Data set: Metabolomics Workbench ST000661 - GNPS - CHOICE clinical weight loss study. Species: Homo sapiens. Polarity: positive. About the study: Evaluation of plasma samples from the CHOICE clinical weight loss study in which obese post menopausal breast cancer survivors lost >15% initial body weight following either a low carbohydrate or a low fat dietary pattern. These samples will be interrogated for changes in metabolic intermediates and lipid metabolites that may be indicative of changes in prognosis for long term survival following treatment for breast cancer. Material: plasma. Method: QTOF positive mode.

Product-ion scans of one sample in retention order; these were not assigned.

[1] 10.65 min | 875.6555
575.511/35
576.505/45
577.512/75
578.524/15
579.524/14
592.534/8
601.525/19
602.514/54
603.532/24
870.757/100

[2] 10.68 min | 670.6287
161.134/8
162.140/14
175.146/8
369.355/48
370.354/73
371.357/100
372.358/52
372.381/18
373.378/51
670.622/21

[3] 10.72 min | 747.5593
175.140/2
187.149/3
215.183/3
229.200/3
319.193/28
329.256/2
369.352/37
379.212/19
697.592/15
747.562/100

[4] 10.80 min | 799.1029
217.018/62
393.032/3
411.045/100
587.051/10
587.072/3
605.019/7
605.075/30
781.088/8
799.109/9

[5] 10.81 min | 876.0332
575.503/47
576.506/98
577.517/43
578.520/75
601.517/43
602.522/100
603.541/11
604.539/12
857.727/12
858.756/16

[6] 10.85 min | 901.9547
253.252/16
327.290/6
577.700/12
579.531/100
580.551/25
580.774/5
580.914/9
601.517/9
602.520/14
604.534/5

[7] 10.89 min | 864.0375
563.539/32
564.545/71
577.522/13
578.520/27
589.554/37
590.557/100
604.544/5
846.789/12
846.814/9

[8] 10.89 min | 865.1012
563.502/15
563.538/11
564.546/37
565.544/53
577.513/22
579.527/30
590.560/46
591.557/100
847.781/9
847.808/11

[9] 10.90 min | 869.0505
579.534/29
580.538/89
581.541/100

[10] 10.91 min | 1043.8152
116.967/6
195.036/91
935.792/17
935.814/13
948.647/4
1040.522/4
1043.809/100

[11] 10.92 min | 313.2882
91.056/20
91.071/8
93.070/8
133.105/5
135.114/10
149.020/5
205.082/18
257.228/37
294.918/7
313.289/100

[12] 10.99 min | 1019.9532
369.350/35
369.373/6
393.031/2
603.544/2
737.702/7
937.819/35
949.825/14
961.800/4
961.839/6
1019.948/100

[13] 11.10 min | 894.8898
579.534/47
593.550/21
607.566/100
621.580/11

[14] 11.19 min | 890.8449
577.516/6
589.556/15
591.569/100
593.588/19
603.534/14
617.589/29
619.603/6
869.793/6
873.823/15
890.848/93

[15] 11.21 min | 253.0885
59.064/44
114.953/3
116.969/85
134.979/7
195.036/100
253.089/10

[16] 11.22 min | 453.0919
217.018/36
259.063/100
453.090/29

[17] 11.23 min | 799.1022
217.018/55
411.046/100
587.051/6
605.072/27
799.096/13

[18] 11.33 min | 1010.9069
625.513/4
663.627/2
689.648/14
691.659/2
709.627/2
711.632/2
991.878/20
993.887/2
993.934/2
1010.903/100

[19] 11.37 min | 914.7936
165.091/14
429.373/9
486.430/22
914.795/100

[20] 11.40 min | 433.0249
195.033/3
217.016/12
239.000/100
239.088/4
372.945/4
433.027/33

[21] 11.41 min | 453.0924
217.017/36
258.254/4
259.065/100
453.096/33

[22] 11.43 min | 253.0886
59.064/41
114.953/3
116.968/77
134.978/6
195.036/100
253.088/12

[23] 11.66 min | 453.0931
217.018/32
259.065/100
453.094/27

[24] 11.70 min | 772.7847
184.073/22
279.228/6
298.271/6
475.523/45
755.763/98
772.789/100

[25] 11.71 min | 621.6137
85.103/1
195.034/7
196.151/1
526.216/6
565.231/1
565.268/1
603.012/3
603.041/4
603.253/3
621.617/100

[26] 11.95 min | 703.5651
184.074/6
247.129/3
317.208/2
335.217/7
563.438/2
614.469/3
615.475/14
632.473/3
685.551/12
703.562/100

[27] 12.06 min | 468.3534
188.047/4
195.034/7
202.061/14
385.977/11
425.338/18
427.009/8
468.357/100

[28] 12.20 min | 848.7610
549.487/27
551.501/14
575.501/45
577.517/17
603.533/6
788.671/2
831.745/2
848.767/100

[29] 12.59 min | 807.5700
184.073/8
185.078/2
452.220/2
624.506/4
624.546/1
696.324/1
722.479/19
744.466/21
748.491/3
807.568/100

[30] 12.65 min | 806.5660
184.073/9
451.221/2
601.524/1
623.497/5
721.475/17
743.456/18
746.486/1
747.491/7
788.584/1
806.569/100
